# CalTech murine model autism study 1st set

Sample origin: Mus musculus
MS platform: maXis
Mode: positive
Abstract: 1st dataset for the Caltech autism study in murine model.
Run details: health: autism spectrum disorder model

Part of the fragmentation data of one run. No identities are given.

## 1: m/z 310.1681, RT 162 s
strong (>30%): 138.021 198.042 310.166
medium (5-30%): 123.083 139.024 147.060 156.064 227.043 234.152 308.210

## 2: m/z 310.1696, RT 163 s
strong (>30%): 120.011 138.019 198.046 310.173
medium (5-30%): 139.023 147.087 155.021 274.093 281.112 291.084

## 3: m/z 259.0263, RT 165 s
strong (>30%): 131.001 149.014 167.021 184.991 202.995 223.049 259.026
medium (5-30%): 168.977 224.068 225.063

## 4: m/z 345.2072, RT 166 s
strong (>30%): 345.210
medium (5-30%): 122.105 124.001 128.062 131.002 176.096 189.038 209.136 223.120 328.190

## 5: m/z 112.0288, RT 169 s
strong (>30%): 99.021 112.029
medium (5-30%): 79.016 87.997 88.028 93.019 97.033 103.038

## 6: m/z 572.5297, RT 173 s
strong (>30%): 526.509
medium (5-30%): 397.217 404.476 433.698 460.200 527.005 537.469 540.525 565.959 569.271

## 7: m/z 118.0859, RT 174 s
strong (>30%): 86.945 95.009 98.022

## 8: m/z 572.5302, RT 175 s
strong (>30%): 526.510
medium (5-30%): 89.062 149.014 167.018 185.029 357.171 384.424 507.494 527.012 540.516

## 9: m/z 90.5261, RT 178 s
strong (>30%): 88.023
medium (5-30%): 78.034 79.021 87.007

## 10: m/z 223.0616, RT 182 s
strong (>30%): 89.061 119.048 149.021 223.061
medium (5-30%): 81.063 134.088 151.008 163.037 181.042 196.985

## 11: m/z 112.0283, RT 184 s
strong (>30%): 112.028
medium (5-30%): 79.020 81.011 88.024 97.030 99.020 100.996 109.037

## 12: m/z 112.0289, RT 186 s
strong (>30%): 112.028
medium (5-30%): 79.016 88.023 90.117 93.019 97.010 97.028 98.007 99.020 102.033

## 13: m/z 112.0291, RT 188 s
strong (>30%): 93.021 112.028
medium (5-30%): 79.017 84.017 88.026 97.011 97.030 99.020 100.033 109.029

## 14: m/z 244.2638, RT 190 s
strong (>30%): 203.000 244.266
medium (5-30%): 103.904 116.986 163.033 166.966 175.030 183.172 187.059 237.128

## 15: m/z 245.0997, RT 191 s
strong (>30%): 245.097
medium (5-30%): 131.001 162.969 167.027 169.880 185.025 207.072 209.015 223.120 234.958

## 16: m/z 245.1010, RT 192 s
strong (>30%): 245.099
medium (5-30%): 84.958 115.034 119.994 131.005 133.101 149.012 163.016 183.179 213.093

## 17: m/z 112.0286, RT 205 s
strong (>30%): 112.029
medium (5-30%): 79.020 84.016 88.023 93.018 97.028
weak (<5%): 98.007 99.022 103.025 109.019

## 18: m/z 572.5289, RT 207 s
strong (>30%): 526.508
medium (5-30%): 86.092 118.064 131.001 149.011 149.997 180.141 358.904 526.994 543.536

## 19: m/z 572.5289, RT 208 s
strong (>30%): 526.510
medium (5-30%): 74.975 295.086 327.112 348.013 372.698 498.489 527.004 528.000 535.510

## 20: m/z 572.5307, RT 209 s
strong (>30%): 526.509 527.005
medium (5-30%): 131.001 247.939 250.985 354.947 369.041 370.863 498.832 526.757

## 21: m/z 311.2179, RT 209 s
strong (>30%): 311.221
medium (5-30%): 121.029 164.991 207.055 210.020 243.116 249.229 283.131 291.266 308.950

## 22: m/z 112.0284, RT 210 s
strong (>30%): 112.028
medium (5-30%): 75.007 88.023 90.014 91.013 93.020 97.028 100.029 103.119 109.037

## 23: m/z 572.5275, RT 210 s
strong (>30%): 526.509 527.008
medium (5-30%): 193.151 335.012 371.190 395.476 463.451 473.375 499.196 514.993

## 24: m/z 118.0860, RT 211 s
strong (>30%): 118.084
medium (5-30%): 98.017 107.026 108.022 113.023

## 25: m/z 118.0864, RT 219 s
strong (>30%): 118.086
medium (5-30%): 104.020

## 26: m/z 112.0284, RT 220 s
strong (>30%): 112.030
medium (5-30%): 84.015 88.023 90.019 93.022 97.029 99.020 100.036 101.032 106.028

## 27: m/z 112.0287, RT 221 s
strong (>30%): 88.023 97.027 112.029
medium (5-30%): 75.013 84.016 85.071 95.927 99.021 100.032 106.013

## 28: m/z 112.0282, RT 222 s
strong (>30%): 112.028
medium (5-30%): 88.022 93.019 97.025 99.021 106.034 109.035
weak (<5%): 84.016 88.937 107.022

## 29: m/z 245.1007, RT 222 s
strong (>30%): 245.103
medium (5-30%): 131.002 154.940 167.020 172.957 180.983 187.112 199.025 203.001 212.997

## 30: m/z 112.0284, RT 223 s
strong (>30%): 112.030
medium (5-30%): 80.002 82.021 88.025 93.019 97.001 97.028 99.021 100.037 106.017
